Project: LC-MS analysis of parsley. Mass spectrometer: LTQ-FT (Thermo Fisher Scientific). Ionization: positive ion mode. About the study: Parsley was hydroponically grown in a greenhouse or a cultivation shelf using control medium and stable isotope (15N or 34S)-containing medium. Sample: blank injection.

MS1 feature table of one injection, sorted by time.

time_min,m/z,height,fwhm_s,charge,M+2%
101.06,674.4634,7.1e4,10,1,-
101.06,691.0952,6.7e4,14,-,-
101.06,614.3158,6.5e4,18,-,-
101.06,552.8857,5.6e4,18,-,-
101.06,502.6248,4.1e4,18,-,-
101.06,466.4103,3.7e4,38,-,-
101.06,421.3524,2.1e4,24,-,-
101.06,425.2997,2.1e4,26,-,-
101.10,526.4316,9.6e4,52,1,-
101.10,552.8791,6.5e4,14,-,-
101.10,502.6182,4.2e4,10,-,-
101.10,394.9171,3.4e4,10,-,-
101.10,682.6171,3.1e4,20,1,-
101.10,1105.7302,2.6e4,22,-,-
101.10,540.4477,2.5e4,24,-,-
101.10,460.7347,2.3e4,12,-,-
101.13,554.4631,6.3e4,56,-,-
101.13,531.3871,3.3e4,20,-,-
101.13,658.5103,2.2e4,16,-,-
101.13,686.5420,2.1e4,67,-,-
101.16,352.3212,3.3e4,14,-,-
101.16,394.9269,2.8e4,26,-,-
101.19,614.3260,6.5e4,26,-,-
101.19,691.1148,5.3e4,22,-,-
101.19,789.8431,3.2e4,22,-,-
101.19,1105.7569,2.8e4,36,-,-
101.19,253.0860,2.4e4,24,-,-
101.19,282.2791,2.3e4,20,-,-
101.19,690.4434,2.2e4,20,-,-
101.22,592.5488,9.0e4,14,1,-
101.22,552.9050,4.4e4,10,-,-
101.22,614.3506,3.7e4,10,-,-
101.22,691.1434,2.8e4,10,-,-
101.22,280.2633,2.7e4,14,-,-
101.22,789.8569,2.5e4,10,-,-
101.22,394.9422,2.3e4,14,-,-
101.25,482.4054,7.7e4,20,1,-
101.25,502.6309,3.9e4,44,-,-
101.25,496.4211,2.4e4,20,-,-
101.25,438.3792,2.2e4,38,-,-
101.29,487.3607,3.6e4,16,1,-
101.29,511.4400,2.5e4,18,-,-
101.29,283.1751,2.2e4,10,-,-
101.36,614.3147,6.5e4,12,-,-
101.36,691.1039,5.9e4,20,-,-
101.36,450.3216,5.8e4,16,1,-
101.36,921.4611,2.1e4,18,-,-
101.39,552.8939,5.8e4,22,-,-
101.39,656.5311,2.3e4,103,-,-
101.39,1265.1320,2.2e4,96,-,-
101.39,394.9278,2.2e4,18,-,-
101.42,517.7182,5.8e4,220,-,-
101.42,789.8112,4.1e4,22,-,-
101.42,614.2871,2.5e4,14,-,-
101.42,696.5986,2.3e4,110,-,-
101.46,640.5609,4.4e4,93,-,-
101.49,691.0844,6.7e4,26,-,-
101.49,518.4640,3.5e4,302,-,-
101.52,552.8851,5.6e4,28,-,-
101.52,613.6918,3.2e4,300,-,-
101.56,951.8429,7.8e4,216,-,-
101.56,528.2451,3.0e4,20,1,-
101.59,614.3040,7.0e4,22,-,-
101.59,552.8757,6.2e4,24,-,-
101.59,612.6469,4.5e4,302,-,-
101.59,502.6149,4.2e4,30,-,-
101.59,1382.1272,3.5e4,14,-,-
101.59,1105.7151,3.1e4,14,-,-
101.59,921.4399,2.8e4,22,-,-
101.59,368.5845,2.4e4,18,-,-
101.59,425.2902,2.4e4,75,-,-
101.62,502.6061,3.1e4,22,-,-
101.62,483.0724,2.3e4,302,-,-
101.62,1269.1637,2.2e4,88,-,-
101.66,336.3261,9.9e4,16,1,-
101.66,394.9105,2.8e4,26,-,-
101.72,614.2916,7.3e4,10,-,-
101.72,552.8579,6.9e4,10,-,-
101.72,952.8456,5.6e4,184,-,-
101.72,502.5996,4.1e4,10,-,-
101.72,394.9021,3.2e4,10,-,-
101.72,425.2790,2.4e4,20,-,-
101.72,479.8514,2.2e4,300,-,-
101.72,438.3791,2.2e4,19,-,-
101.76,614.2828,7.6e4,10,-,-
101.76,481.1346,3.9e4,302,-,-
101.76,839.1650,3.1e4,302,-,-
101.76,845.0775,2.9e4,302,-,-
101.76,1348.9180,2.6e4,118,-,-
101.76,460.7170,2.4e4,25,-,-
101.76,368.5758,2.3e4,25,-,-
101.79,552.8475,6.4e4,15,-,-
101.79,691.0611,6.3e4,14,-,-
101.79,847.0670,3.4e4,302,-,-
101.79,841.1267,2.3e4,300,-,-
101.79,552.8370,2.3e4,13,-,-
101.83,466.4103,3.1e4,24,-,-
101.86,510.4368,1.1e5,29,1,-
101.86,614.3251,6.1e4,14,-,-
101.86,614.3053,5.3e4,33,-,-
101.86,953.8603,3.6e4,153,-,-
101.86,487.3608,3.3e4,29,1,-
101.86,762.3496,2.8e4,10,-,-
101.90,789.8144,3.2e4,12,-,-
101.90,394.9123,3.0e4,20,-,-
101.93,1289.1753,3.2e4,121,-,-
101.93,892.6587,2.2e4,23,-,-
101.96,691.0990,4.8e4,23,-,-
101.96,502.6193,3.3e4,29,-,-
101.96,1105.6984,2.8e4,16,-,-
101.96,460.7362,2.1e4,23,-,-
102.00,518.8378,3.2e4,302,-,-
102.00,438.3793,3.2e4,14,1,-
102.00,443.3345,3.0e4,18,1,-
102.03,552.8676,6.0e4,23,-,-
102.03,466.4105,5.6e4,20,1,-
102.03,954.8626,3.3e4,93,-,-
102.03,565.5671,3.0e4,278,-,-
102.03,938.8651,2.4e4,70,-,-
102.10,848.6323,4.6e4,27,-,-
102.10,1382.1040,3.1e4,14,-,-
102.13,670.5807,6.7e4,14,1,-
102.13,789.8273,3.2e4,23,-,-
102.17,1287.1731,1.2e5,155,1,-
102.17,614.3138,5.9e4,10,-,-
102.17,1105.7441,2.7e4,10,-,-
102.17,368.5903,2.2e4,6,-,-
102.17,921.4563,2.1e4,20,-,-
102.20,552.8923,5.1e4,27,-,-
102.20,450.3217,5.0e4,31,1,-
102.24,614.3263,7.1e4,19,-,-
102.24,691.1138,6.3e4,14,-,-
102.24,394.9276,3.1e4,27,-,-
102.24,1264.1299,2.4e4,67,-,-
102.24,425.3049,2.1e4,29,-,-
102.27,643.5882,1.6e5,173,-,-
102.27,921.4758,2.6e4,60,-,-
102.27,552.9171,2.5e4,23,-,-
102.27,876.6626,2.3e4,25,-,-
102.27,614.3504,2.3e4,16,-,-
102.31,937.8636,3.5e4,133,-,-
102.31,674.4835,2.7e4,242,-,-
102.31,253.0860,2.1e4,26,-,-
102.34,614.3318,7.4e4,12,-,-
102.34,552.8979,6.9e4,23,-,-
102.34,502.6365,5.0e4,25,-,-
102.34,425.3109,2.6e4,12,-,-
102.34,460.7528,2.6e4,23,-,-
102.34,368.6022,2.5e4,29,-,-
102.38,789.8432,3.9e4,25,-,-
102.38,394.9318,3.6e4,10,-,-
102.38,1105.7654,2.7e4,12,-,-
102.41,644.5918,6.7e4,147,-,-
102.41,542.2608,2.9e4,30,1,-
102.44,666.6037,4.0e5,166,1,8
102.44,1286.1706,1.2e5,159,-,-
102.44,570.2921,2.6e4,33,-,-
102.51,789.8095,3.8e4,14,-,-
102.51,502.6199,3.6e4,12,-,-
102.51,1105.7162,3.2e4,12,-,-
102.51,394.9161,2.6e4,8,-,-
102.55,614.3020,7.5e4,16,-,-
102.55,552.8738,7.0e4,12,-,-
102.55,691.0872,6.2e4,20,-,-
102.55,502.6126,4.2e4,16,-,-
102.55,691.1003,3.6e4,24,-,-
102.55,394.9113,3.1e4,14,-,-
102.55,1382.1316,2.9e4,10,-,-
102.55,921.4381,2.6e4,10,-,-
102.55,425.2890,2.4e4,16,-,-
102.55,368.5850,2.2e4,12,-,-
102.55,460.7317,2.2e4,8,-,-
102.61,604.4063,2.7e4,35,-,-
102.61,666.5830,2.5e4,66,-,-
102.61,654.5752,2.1e4,63,-,-
102.64,554.1766,6.6e4,14,1,19
102.64,552.8915,6.3e4,14,-,-
102.64,519.1392,4.7e4,14,1,-
102.68,352.3211,7.7e4,18,1,-
102.68,371.1013,6.4e4,14,1,-
102.68,552.9081,4.0e4,17,-,-
102.68,691.1303,3.9e4,10,-,-
102.68,664.6061,3.1e4,18,1,-
102.71,460.7474,2.5e4,37,-,-
102.75,614.3261,7.9e4,40,-,-
102.75,552.8964,6.7e4,15,-,-
102.75,691.1142,6.2e4,19,-,-
102.75,618.4217,4.8e4,45,-,-
102.75,502.6350,4.3e4,10,-,-
102.75,789.8399,3.8e4,40,-,-
102.75,1382.1793,2.9e4,40,-,-
102.75,1105.7578,2.9e4,70,-,-
102.75,425.3098,2.5e4,12,-,-
102.75,368.6032,2.5e4,19,-,-
102.89,691.1045,6.0e4,11,-,-
102.89,653.5723,5.1e4,125,-,-
102.92,614.3175,7.2e4,8,-,-
102.92,394.9225,2.7e4,13,-,-
102.96,552.9015,4.1e4,25,-,-
102.99,670.5807,6.2e4,17,1,-
